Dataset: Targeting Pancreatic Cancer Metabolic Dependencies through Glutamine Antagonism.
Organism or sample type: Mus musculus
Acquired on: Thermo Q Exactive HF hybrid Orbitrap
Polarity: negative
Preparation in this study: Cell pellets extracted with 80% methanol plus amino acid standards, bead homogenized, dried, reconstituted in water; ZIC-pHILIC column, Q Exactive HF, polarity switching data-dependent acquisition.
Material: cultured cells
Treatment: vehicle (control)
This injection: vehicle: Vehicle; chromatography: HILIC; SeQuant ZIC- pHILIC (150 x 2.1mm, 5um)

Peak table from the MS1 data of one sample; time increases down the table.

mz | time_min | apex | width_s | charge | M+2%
121.0396 | 2.83 | 3.1e4 | 14 | - | -
169.1222 | 2.83 | 3.1e4 | 9 | - | -
282.0979 | 2.83 | 2.8e4 | 10 | - | -
131.0350 | 2.85 | 1.6e5 | 10 | - | -
283.1799 | 2.85 | 1.0e5 | 4 | - | -
81.0446 | 2.85 | 6.7e4 | 14 | - | -
78.0157 | 2.85 | 3.7e4 | 15 | - | -
226.1806 | 2.85 | 3.0e4 | 19 | - | -
211.1333 | 2.85 | 2.7e4 | 10 | - | -
556.3236 | 2.87 | 1.8e5 | 34 | 1 | -
571.2869 | 2.87 | 1.5e5 | 27 | - | -
121.9560 | 2.87 | 1.1e5 | 9 | - | -
78.0272 | 2.87 | 9.6e4 | 16 | - | -
329.1898 | 2.87 | 8.5e4 | 16 | - | -
542.3448 | 2.87 | 7.7e4 | 32 | - | -
163.1119 | 2.87 | 7.3e4 | 19 | - | -
238.1078 | 2.87 | 7.2e4 | 89 | - | -
381.2634 | 2.87 | 5.9e4 | 14 | - | -
274.1237 | 2.87 | 5.9e4 | 10 | - | -
270.1162 | 2.87 | 5.8e4 | 12 | - | -
333.1969 | 2.87 | 5.0e4 | 13 | - | -
419.2557 | 2.87 | 4.6e4 | 19 | - | -
249.0318 | 2.87 | 4.1e4 | 11 | - | -
187.1330 | 2.87 | 3.6e4 | 12 | - | -
395.2556 | 2.87 | 3.4e4 | 25 | - | -
331.1416 | 2.87 | 3.1e4 | 12 | - | -
528.2927 | 2.87 | 3.0e4 | 27 | - | -
421.2715 | 2.87 | 2.7e4 | 27 | - | -
311.1855 | 2.89 | 1.8e5 | 14 | 1 | -
821.5718 | 2.89 | 1.7e5 | 198 | - | -
480.3082 | 2.89 | 1.4e5 | 42 | 1 | -
554.3080 | 2.89 | 7.2e4 | 21 | - | -
78.0508 | 2.89 | 6.6e4 | 34 | - | -
601.3247 | 2.89 | 5.7e4 | 29 | - | -
166.0918 | 2.89 | 4.9e4 | 43 | - | -
107.0552 | 2.89 | 4.1e4 | 14 | - | -
438.2979 | 2.89 | 3.8e4 | 25 | - | -
149.0084 | 2.89 | 2.9e4 | 10 | - | -
173.1174 | 2.89 | 2.8e4 | 14 | - | -
725.5306 | 2.89 | 2.7e4 | 25 | - | -
